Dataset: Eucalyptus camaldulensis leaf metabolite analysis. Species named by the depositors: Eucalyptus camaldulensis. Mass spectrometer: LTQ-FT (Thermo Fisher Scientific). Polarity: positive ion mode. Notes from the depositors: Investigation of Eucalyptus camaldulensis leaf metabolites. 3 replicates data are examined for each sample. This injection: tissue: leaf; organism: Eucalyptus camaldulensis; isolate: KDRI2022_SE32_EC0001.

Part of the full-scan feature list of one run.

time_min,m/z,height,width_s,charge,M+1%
22.91,355.103,1.0e6,11,1,16
22.98,355.104,5.0e5,6,-,-
22.98,377.178,1.1e5,9,1,17
23.10,376.038,1.4e5,12,-,-
23.10,371.168,9.9e4,5,-,-
23.15,366.212,7.8e4,7,1,18
23.17,371.168,1.4e5,7,1,16
23.20,376.038,1.7e5,21,1,20
23.20,810.918,8.7e4,186,1,16
23.29,435.150,1.9e5,7,1,14
23.32,457.132,7.2e5,11,1,17
23.32,452.177,4.5e5,10,1,24
23.32,457.118,1.4e5,11,1,20
23.56,235.181,9.5e4,11,-,-
23.61,355.137,1.1e5,14,1,13
23.72,235.181,1.1e5,36,1,16
23.77,531.205,1.3e5,13,1,31
23.79,526.250,1.3e5,15,1,29
23.86,376.038,1.8e5,15,1,18
23.86,669.261,8.5e4,7,1,24
23.89,699.306,4.9e5,10,1,23
23.89,356.192,4.6e5,10,1,16
23.89,694.351,3.1e5,10,1,33
23.89,677.324,9.2e4,10,1,37
23.91,361.147,8.2e5,12,1,13
23.91,361.138,1.4e5,12,1,14
23.91,361.152,1.1e5,12,1,15
23.91,527.218,8.6e4,9,2,35
23.91,699.272,8.6e4,10,1,18
23.98,356.193,2.3e5,6,-,-
23.98,501.195,1.2e5,12,1,20
23.98,496.240,1.1e5,9,1,23
24.03,715.243,8.9e4,12,1,35
24.06,235.181,1.3e5,36,1,16
24.10,355.103,9.6e5,8,1,26
24.17,372.129,2.8e5,17,1,14
24.17,551.124,1.3e5,16,2,54
24.17,728.173,1.1e5,12,2,78
24.20,355.103,1.7e6,9,1,2
24.20,731.181,8.0e5,14,1,34
